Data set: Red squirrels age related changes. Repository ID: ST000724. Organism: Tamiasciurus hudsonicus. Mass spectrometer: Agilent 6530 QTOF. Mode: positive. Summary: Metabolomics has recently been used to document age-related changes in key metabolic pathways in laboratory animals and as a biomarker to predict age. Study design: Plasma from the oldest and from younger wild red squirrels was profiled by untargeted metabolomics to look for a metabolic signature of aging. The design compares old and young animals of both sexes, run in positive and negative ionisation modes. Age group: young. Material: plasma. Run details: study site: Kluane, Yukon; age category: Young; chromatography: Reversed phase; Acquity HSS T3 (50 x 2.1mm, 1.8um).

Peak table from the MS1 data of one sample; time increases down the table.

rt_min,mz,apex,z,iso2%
23.26,421.766,3.9e3,-,-
23.26,802.033,3.2e3,-,-
23.26,473.330,2.5e3,-,-
23.26,895.542,2.2e3,-,-
23.27,875.578,6.9e3,-,-
23.27,844.572,4.6e3,-,-
23.27,869.509,4.0e3,-,-
23.27,569.386,3.3e3,-,-
23.27,805.552,2.2e3,-,-
23.28,431.349,2.7e3,-,-
23.28,414.255,2.5e3,-,-
23.28,417.753,2.4e3,-,-
23.30,394.267,6.0e3,-,-
23.30,422.294,4.8e3,-,-
23.30,188.648,4.8e3,-,-
23.30,419.270,4.0e3,-,-
23.30,830.562,3.6e3,-,-
23.30,377.720,3.5e3,-,-
23.30,440.267,3.1e3,-,-
23.30,511.302,2.9e3,-,-
23.30,816.036,2.4e3,-,-
23.31,860.570,7.4e3,1,-
23.31,855.551,4.7e3,-,-
23.31,434.265,3.5e3,-,-
23.31,833.572,3.2e3,-,-
23.31,396.257,2.9e3,-,-
23.31,892.533,2.7e3,-,-
23.31,209.160,2.3e3,-,-
23.31,367.328,2.2e3,-,-
23.31,923.525,2.1e3,-,-
23.31,832.580,5.4e3,-,-
23.31,580.433,5.3e3,-,-
23.31,437.265,4.7e3,-,-
23.31,438.759,4.0e3,2,-
23.31,912.533,3.5e3,-,-
23.31,602.418,3.0e3,-,-
23.31,581.429,2.4e3,-,-
23.31,504.346,2.3e3,-,-
23.31,750.479,2.2e3,-,-
23.32,437.760,7.3e3,2,-
23.32,913.518,5.9e3,1,-
23.32,837.050,5.1e3,-,-
23.32,369.156,4.6e3,-,-
23.32,838.052,4.6e3,-,-
23.32,909.548,3.0e3,-,-
23.32,857.029,2.6e3,-,-
23.32,688.548,2.3e3,-,-
23.32,848.038,2.2e3,-,-
23.32,462.767,2.2e3,-,-
23.33,821.577,8.7e3,-,-
23.33,261.174,6.5e3,2,-
23.33,846.560,5.3e3,-,-
23.33,848.568,4.7e3,-,-
23.33,614.377,3.9e3,-,-
23.33,628.937,3.5e3,2,-
23.33,553.406,3.3e3,-,-
23.33,895.522,3.0e3,-,-
23.33,890.553,2.9e3,-,-
23.33,849.557,2.9e3,-,-
23.33,829.054,2.9e3,1,-
23.33,922.529,2.8e3,-,-
23.33,824.032,2.6e3,-,-
23.33,637.925,2.2e3,-,-
23.33,859.027,2.1e3,-,-
23.33,847.044,2.1e3,-,-
23.34,419.764,1.0e4,2,-
23.34,429.769,5.2e3,-,-
23.34,630.371,4.8e3,1,-
23.34,911.522,3.4e3,-,-
23.34,420.763,3.4e3,-,-
23.34,920.517,3.1e3,1,-
23.34,431.774,2.9e3,-,-
23.34,903.533,2.7e3,-,-
23.34,846.052,2.5e3,-,-
23.34,869.551,2.5e3,-,-
23.35,875.584,8.4e3,-,-
23.35,898.550,7.0e3,-,-
23.35,687.556,3.8e3,1,-
23.35,881.006,2.8e3,1,-
23.36,900.530,5.6e3,1,-
23.36,708.465,2.6e3,-,-
23.36,730.483,2.2e3,-,-
23.36,686.451,4.1e3,2,-
23.36,435.755,3.9e3,-,-
23.36,861.576,3.8e3,-,-
23.36,855.549,3.6e3,2,-
23.36,881.029,2.5e3,-,-
23.37,664.440,6.3e3,2,-
23.37,430.770,6.2e3,-,-
23.37,906.548,6.1e3,-,-
23.37,367.143,5.8e3,-,-
23.37,863.559,5.4e3,-,-
23.37,803.571,4.2e3,-,-
23.37,836.041,3.8e3,-,-
23.37,449.272,3.6e3,-,-
23.37,876.713,3.3e3,-,-
23.37,369.145,3.3e3,-,-
23.37,449.766,3.0e3,2,-
23.37,904.524,2.5e3,-,-
23.37,461.760,2.4e3,2,-
23.37,957.506,2.3e3,1,-
23.37,756.531,2.3e3,-,-
23.37,465.297,2.3e3,-,-
23.38,642.423,6.7e3,2,-
23.38,866.573,6.0e3,-,-
23.38,447.762,4.2e3,-,-
23.38,845.573,3.8e3,-,-
23.38,687.551,3.5e3,-,-
23.38,918.507,3.4e3,1,-
23.38,639.945,3.3e3,2,-
23.38,853.521,2.8e3,-,-
23.38,957.495,2.3e3,1,-
23.38,662.456,2.2e3,-,-
23.39,620.410,9.6e3,2,-
23.39,846.570,4.7e3,-,-
23.39,617.931,4.1e3,2,-
23.40,598.399,1.2e4,2,-
23.40,595.917,5.4e3,2,-
23.40,517.336,5.3e3,1,-
23.40,431.272,3.2e3,-,-
23.40,185.108,3.1e3,-,-
23.40,436.263,2.9e3,-,-
23.40,689.510,2.5e3,-,-
23.41,576.386,1.2e4,2,-
23.41,898.546,5.0e3,-,-
23.41,573.904,4.9e3,2,-
23.41,814.030,3.3e3,-,-
23.41,439.758,2.6e3,-,-
23.41,873.541,2.6e3,-,-
23.41,903.518,2.1e3,-,-
23.41,554.372,1.2e4,2,-
23.41,551.893,5.6e3,2,-
23.41,351.149,4.5e3,-,-
23.41,619.301,3.6e3,-,-
23.41,814.040,3.3e3,-,-
23.41,888.550,2.8e3,-,-
23.42,810.562,7.0e3,1,-
23.42,529.880,5.3e3,-,-
23.42,852.542,5.1e3,1,-
23.42,413.749,3.2e3,2,-
23.42,768.553,2.7e3,1,96
23.42,414.745,2.3e3,-,-
23.42,407.764,2.2e3,-,-
23.42,585.366,2.1e3,-,-
23.43,510.346,1.2e4,2,-
23.43,532.360,1.2e4,2,-
23.43,788.578,6.6e3,1,-
23.43,507.864,4.5e3,2,-
23.43,902.525,2.8e3,-,-
23.43,997.696,2.7e3,1,-
23.43,669.470,2.5e3,-,-
23.44,485.852,4.4e3,2,-
23.44,868.569,3.4e3,-,-
23.44,889.546,2.1e3,-,-
23.45,488.333,1.1e4,2,-
23.45,843.594,1.1e4,-,-
23.45,466.322,7.6e3,2,-
23.45,463.844,3.2e3,-,-
23.45,395.315,2.2e3,-,-
23.46,440.770,4.6e3,-,-
23.46,882.744,3.9e3,-,-
23.46,923.718,2.9e3,1,-
23.46,476.403,2.4e3,-,-
23.46,861.605,2.4e3,-,-
23.46,926.529,2.4e3,-,-
23.46,853.724,8.9e3,1,30
23.46,825.567,6.3e3,-,-
23.46,875.737,5.9e3,-,-
23.46,444.307,5.7e3,2,-
23.46,927.747,4.2e3,1,-
23.46,876.700,4.1e3,-,-
23.46,687.557,3.5e3,-,-
23.46,848.580,3.4e3,-,-
23.46,464.369,3.3e3,-,-
23.46,760.576,3.1e3,-,-
23.46,290.928,2.9e3,-,-
23.46,420.303,2.2e3,-,-
23.46,749.543,2.1e3,-,-
23.46,933.766,2.1e3,-,-
23.47,777.577,5.7e3,-,-
23.47,867.595,4.1e3,1,-
23.47,422.293,3.5e3,2,-
23.47,899.711,2.9e3,-,-
23.47,925.730,2.6e3,-,-
23.47,895.725,2.5e3,-,-
23.48,423.327,4.8e3,1,-
23.48,845.600,4.2e3,-,-
23.48,185.108,3.8e3,-,-
23.48,504.437,2.8e3,-,-
23.49,418.760,1.2e4,-,-
23.49,733.546,5.8e3,1,-
23.49,875.746,5.5e3,-,-
23.49,812.568,3.3e3,-,-
23.49,630.377,3.2e3,-,-
23.49,426.752,3.1e3,-,-
23.49,928.757,2.6e3,-,-
23.49,900.760,2.4e3,-,-
23.49,647.488,2.2e3,-,-
23.50,689.522,5.7e3,1,-
23.50,144.971,3.0e3,-,-
